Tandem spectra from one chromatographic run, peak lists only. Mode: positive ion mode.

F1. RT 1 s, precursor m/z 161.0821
- medium, 5-20%: 79.030, 95.061, 134.071
- strong, 20-50%: 68.050, 96.045, 119.061, 121.064
- very strong, above 50% of base peak: 93.045, 120.056, 161.082

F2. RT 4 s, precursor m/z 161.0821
- medium, 5-20%: 92.050, 119.060
- strong, 20-50%: 68.050, 95.061, 96.045, 121.063, 134.071
- very strong, above 50% of base peak: 93.045, 120.056, 161.082

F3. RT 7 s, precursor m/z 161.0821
- medium, 5-20%: 54.034, 119.061
- strong, 20-50%: 68.050, 95.061, 96.045, 121.064, 134.071
- very strong, above 50% of base peak: 93.045, 120.056, 161.082

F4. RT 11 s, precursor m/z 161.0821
- medium, 5-20%: 54.034, 134.071
- strong, 20-50%: 68.050, 95.061, 96.045, 119.061, 121.063
- very strong, above 50% of base peak: 93.045, 120.056, 161.082

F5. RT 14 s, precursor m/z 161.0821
- medium, 5-20%: 79.030, 119.060
- strong, 20-50%: 68.050, 95.061, 96.045, 121.064, 134.071
- very strong, above 50% of base peak: 93.045, 120.056, 161.082

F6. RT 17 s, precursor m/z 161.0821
- medium, 5-20%: 95.061, 111.055
- strong, 20-50%: 68.050, 96.045, 119.060, 121.064, 134.071
- very strong, above 50% of base peak: 93.045, 120.056, 161.082

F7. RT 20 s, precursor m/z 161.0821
- medium, 5-20%: 95.061, 96.045, 119.061, 134.071
- strong, 20-50%: 54.034, 68.050, 121.064
- very strong, above 50% of base peak: 93.045, 120.056, 161.082

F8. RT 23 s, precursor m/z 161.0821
- medium, 5-20%: 119.061, 134.071
- strong, 20-50%: 54.034, 68.050, 95.061, 96.045, 121.064
- very strong, above 50% of base peak: 93.045, 120.056, 161.082

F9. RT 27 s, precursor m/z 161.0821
- medium, 5-20%: 64.885, 92.050, 95.061, 96.045, 134.071
- strong, 20-50%: 68.050, 121.064
- very strong, above 50% of base peak: 93.045, 120.056, 161.082

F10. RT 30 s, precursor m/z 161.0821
- medium, 5-20%: 92.050, 134.071
- strong, 20-50%: 68.050, 95.061, 96.045, 119.061, 121.063
- very strong, above 50% of base peak: 93.045, 120.056, 161.082

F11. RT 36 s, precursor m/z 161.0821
- medium, 5-20%: 92.050
- strong, 20-50%: 68.050, 95.061, 96.045, 119.061, 121.064, 134.071
- very strong, above 50% of base peak: 93.045, 120.056, 161.082

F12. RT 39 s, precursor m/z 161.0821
- medium, 5-20%: 111.056, 134.072
- strong, 20-50%: 68.050, 95.061, 96.045, 119.060, 121.063
- very strong, above 50% of base peak: 93.045, 120.056, 161.082

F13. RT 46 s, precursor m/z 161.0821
- medium, 5-20%: 69.045, 119.060, 134.072
- strong, 20-50%: 68.050, 95.061, 96.045, 121.064
- very strong, above 50% of base peak: 93.045, 120.056, 161.083

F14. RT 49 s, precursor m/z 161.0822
- medium, 5-20%: 79.030, 96.045, 105.070, 119.061, 134.071
- strong, 20-50%: 68.050, 93.045, 121.064
- very strong, above 50% of base peak: 120.056, 161.082

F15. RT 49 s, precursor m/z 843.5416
- weak, below 5%: 477.266, 492.213
- medium, 5-20%: 491.206, 504.247, 522.259, 537.251, 566.248
- strong, 20-50%: 521.255, 565.244
- very strong, above 50% of base peak: 503.244

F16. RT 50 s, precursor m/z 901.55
- medium, 5-20%: 535.234, 555.201, 574.215, 605.238
- strong, 20-50%: 499.212, 517.223, 529.223, 546.221, 573.213
- very strong, above 50% of base peak: 545.218

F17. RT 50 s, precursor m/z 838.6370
- weak, below 5%: 61.913, 210.885
- medium, 5-20%: 500.321
- very strong, above 50% of base peak: 838.636

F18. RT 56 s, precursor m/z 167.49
- medium, 5-20%: 62.991, 90.948, 116.909, 150.951
- strong, 20-50%: 61.011, 78.014, 152.930, 157.011
- very strong, above 50% of base peak: 79.022, 134.920

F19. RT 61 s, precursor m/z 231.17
- weak, below 5%: 55.055, 101.060
- medium, 5-20%: 115.095, 131.118, 213.160, 214.144
- strong, 20-50%: 85.980
- very strong, above 50% of base peak: 114.092

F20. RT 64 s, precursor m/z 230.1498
- medium, 5-20%: 58.066, 128.082, 131.118, 144.113, 212.176, 213.159, 230.150
- strong, 20-50%: 100.087, 114.091
- very strong, above 50% of base peak: 184.144

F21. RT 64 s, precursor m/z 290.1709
- medium, 5-20%: 102.092, 120.102, 128.082, 146.081, 200.103, 254.150
- strong, 20-50%: 212.139, 230.150, 272.160
- very strong, above 50% of base peak: 290.171

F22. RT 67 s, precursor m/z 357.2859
- medium, 5-20%: 96.081, 322.249, 339.276
- strong, 20-50%: 131.118, 209.165, 340.259, 357.286
- very strong, above 50% of base peak: 114.092, 227.175, 244.202

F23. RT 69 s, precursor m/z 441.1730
- weak, below 5%: 55.952, 336.799
- medium, 5-20%: 412.992
- strong, 20-50%: 379.173
- very strong, above 50% of base peak: 441.172

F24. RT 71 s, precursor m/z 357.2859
- medium, 5-20%: 96.081, 209.165, 322.247, 339.276
- strong, 20-50%: 131.118, 244.202, 340.258, 357.286
- very strong, above 50% of base peak: 114.092, 227.175

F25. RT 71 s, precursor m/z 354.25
- weak, below 5%: 128.082, 131.118, 224.139, 228.178, 336.241, 337.223
- medium, 5-20%: 96.081
- strong, 20-50%: 114.092
- very strong, above 50% of base peak: 227.175, 354.250

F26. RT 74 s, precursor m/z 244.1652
- medium, 5-20%: 85.065, 142.097, 226.155
- strong, 20-50%: 69.070, 100.051, 158.092, 176.103, 244.165
- very strong, above 50% of base peak: 114.091, 140.082

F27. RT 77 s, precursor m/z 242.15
- medium, 5-20%: 84.960, 113.060, 184.108
- strong, 20-50%: 69.070, 85.065, 112.087, 156.077, 242.150
- very strong, above 50% of base peak: 114.092, 174.087

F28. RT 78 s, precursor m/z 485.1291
- weak, below 5%: 63.932, 69.034, 81.002, 97.029, 127.039, 154.021
- medium, 5-20%: 81.034, 109.029, 171.029
- very strong, above 50% of base peak: 153.018

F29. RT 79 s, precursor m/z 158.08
- medium, 5-20%: 97.008, 116.005, 146.961, 158.081
- strong, 20-50%: 55.935, 106.992, 125.003, 128.951, 135.945
- very strong, above 50% of base peak: 84.045

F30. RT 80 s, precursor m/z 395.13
- weak, below 5%: 131.111, 269.112, 323.729, 327.152, 343.341
- medium, 5-20%: 64.896, 185.042
- strong, 20-50%: 233.078, 395.132
- very strong, above 50% of base peak: 232.071

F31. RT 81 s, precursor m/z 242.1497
- medium, 5-20%: 84.960, 114.066, 114.091, 140.082, 146.092, 184.108, 242.150
- strong, 20-50%: 156.077
- very strong, above 50% of base peak: 69.070, 174.087

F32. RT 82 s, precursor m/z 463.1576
- medium, 5-20%: 206.051, 266.076, 463.158
- very strong, above 50% of base peak: 205.047

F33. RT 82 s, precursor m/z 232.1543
- weak, below 5%: 69.071, 115.076, 115.095
- medium, 5-20%: 55.055, 96.081, 101.060, 132.102
- strong, 20-50%: 214.144
- very strong, above 50% of base peak: 114.092

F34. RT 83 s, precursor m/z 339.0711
- weak, below 5%: 177.019, 177.055, 205.049, 215.034, 261.039, 279.050
- medium, 5-20%: 204.038, 231.029
- strong, 20-50%: 163.039
- very strong, above 50% of base peak: 203.034

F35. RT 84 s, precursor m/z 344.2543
- weak, below 5%: 214.144
- medium, 5-20%: 89.060, 96.081, 131.118, 228.159, 244.202, 326.244, 327.227
- strong, 20-50%: 227.175
- very strong, above 50% of base peak: 114.092

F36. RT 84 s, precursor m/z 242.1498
- weak, below 5%: 114.091
- medium, 5-20%: 84.960, 128.082, 175.091, 242.150
- strong, 20-50%: 69.070, 156.077
- very strong, above 50% of base peak: 112.087, 174.087

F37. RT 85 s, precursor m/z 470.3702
- strong, 20-50%: 209.165, 322.249, 340.259, 452.358, 453.343
- very strong, above 50% of base peak: 114.091, 227.175, 244.202, 357.286, 470.370

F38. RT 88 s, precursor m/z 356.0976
- medium, 5-20%: 114.091, 163.039, 177.018, 205.050, 215.033, 231.028, 233.045, 261.039, 279.049
- very strong, above 50% of base peak: 203.034

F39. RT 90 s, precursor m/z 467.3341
- weak, below 5%: 128.082, 224.139, 337.224
- medium, 5-20%: 96.081, 131.118, 341.262
- strong, 20-50%: 114.092, 227.175, 340.260
- very strong, above 50% of base peak: 467.334

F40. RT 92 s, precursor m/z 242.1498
- medium, 5-20%: 84.960, 114.055, 128.082, 157.061, 175.071, 175.091
- strong, 20-50%: 69.070, 114.066, 156.077
- very strong, above 50% of base peak: 174.087

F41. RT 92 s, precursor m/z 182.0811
- strong, 20-50%: 95.050, 108.081, 123.044, 125.060, 126.055, 154.086, 155.975
- very strong, above 50% of base peak: 136.076, 164.070, 182.081

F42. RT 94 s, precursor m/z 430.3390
- weak, below 5%: 59.068, 75.966, 87.983, 158.090
- medium, 5-20%: 244.199, 308.982
- very strong, above 50% of base peak: 64.072, 114.092

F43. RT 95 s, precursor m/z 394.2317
- weak, below 5%: 267.187, 376.222
- strong, 20-50%: 266.184
- very strong, above 50% of base peak: 394.232

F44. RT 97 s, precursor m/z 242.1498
- weak, below 5%: 114.092, 157.081
- medium, 5-20%: 86.035
- strong, 20-50%: 69.070, 174.087
- very strong, above 50% of base peak: 114.066, 116.046, 156.077

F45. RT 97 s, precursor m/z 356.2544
- weak, below 5%: 115.095, 190.123
- medium, 5-20%: 85.065, 96.081, 113.060, 131.118, 208.133, 227.175, 244.202
- very strong, above 50% of base peak: 114.092

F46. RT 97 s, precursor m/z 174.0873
- weak, below 5%: 59.050, 86.060, 98.035
- medium, 5-20%: 86.035
- strong, 20-50%: 156.077
- very strong, above 50% of base peak: 114.066, 116.046

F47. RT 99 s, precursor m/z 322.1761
- medium, 5-20%: 189.055, 217.050, 218.093, 236.103, 255.117
- strong, 20-50%: 69.070, 322.176
- very strong, above 50% of base peak: 60.056, 194.081, 254.113

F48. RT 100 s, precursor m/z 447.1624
- medium, 5-20%: 64.049, 251.085, 447.163
- very strong, above 50% of base peak: 205.047, 250.081

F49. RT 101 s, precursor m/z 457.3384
- medium, 5-20%: 96.081, 131.118, 228.159, 244.202, 327.227, 340.260, 357.286, 439.328
- strong, 20-50%: 227.175
- very strong, above 50% of base peak: 114.092

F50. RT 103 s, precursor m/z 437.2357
- weak, below 5%: 58.941, 69.047, 137.022, 149.023, 191.099, 198.969, 263.855, 349.762
- medium, 5-20%: 234.990
- very strong, above 50% of base peak: 437.236

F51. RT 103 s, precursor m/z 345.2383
- weak, below 5%: 115.095, 229.163
- medium, 5-20%: 96.081, 132.102, 137.060, 227.175, 245.186
- strong, 20-50%: 327.227
- very strong, above 50% of base peak: 114.091, 228.159

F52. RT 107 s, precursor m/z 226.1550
- medium, 5-20%: 69.070, 140.082
- strong, 20-50%: 158.092
- very strong, above 50% of base peak: 100.051

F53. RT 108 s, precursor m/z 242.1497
- weak, below 5%: 70.066, 84.960
- medium, 5-20%: 63.938, 69.071, 98.035, 99.043, 156.077, 210.123
- strong, 20-50%: 174.087
- very strong, above 50% of base peak: 116.046

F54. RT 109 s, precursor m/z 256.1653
- weak, below 5%: 189.106
- medium, 5-20%: 69.070, 110.071, 128.082, 171.096, 256.165
- very strong, above 50% of base peak: 170.092, 188.103

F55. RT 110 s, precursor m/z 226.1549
- medium, 5-20%: 69.070, 140.082
- strong, 20-50%: 158.092
- very strong, above 50% of base peak: 100.051

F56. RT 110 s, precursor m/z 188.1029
- weak, below 5%: 86.061, 111.079, 142.098, 171.096
- medium, 5-20%: 110.072, 128.082
- strong, 20-50%: 188.103
- very strong, above 50% of base peak: 170.092

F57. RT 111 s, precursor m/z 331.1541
- strong, 20-50%: 163.075, 189.091, 195.081, 253.086, 253.122, 255.102, 285.112
- very strong, above 50% of base peak: 137.060, 151.075, 227.107

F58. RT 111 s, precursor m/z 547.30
- weak, below 5%: 95.036, 128.082, 257.169, 419.815, 435.013
- medium, 5-20%: 64.928
- strong, 20-50%: 64.931, 170.093
- very strong, above 50% of base peak: 188.103, 256.165

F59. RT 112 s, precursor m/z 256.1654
- weak, below 5%: 110.072, 171.096
- medium, 5-20%: 128.082, 256.165
- strong, 20-50%: 69.070
- very strong, above 50% of base peak: 170.092, 188.103

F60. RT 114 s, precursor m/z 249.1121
- medium, 5-20%: 129.070, 171.080, 231.101
- strong, 20-50%: 131.086, 161.096, 189.091, 204.078
- very strong, above 50% of base peak: 159.080, 187.075, 249.112

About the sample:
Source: Euphorbiaceae
MS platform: Q-Exactive Plus
Preparation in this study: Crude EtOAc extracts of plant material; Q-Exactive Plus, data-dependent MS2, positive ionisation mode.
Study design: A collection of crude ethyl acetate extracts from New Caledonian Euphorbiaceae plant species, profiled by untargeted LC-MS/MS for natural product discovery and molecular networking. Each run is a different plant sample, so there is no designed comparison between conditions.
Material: plant crude extract
Setting: New Caledonia
Method: Q-Exactive Plus, ddMS2, positive mode
Extract: ethyl acetate
Dataset: New Caledonian Euphorbiaceae part1
MassIVE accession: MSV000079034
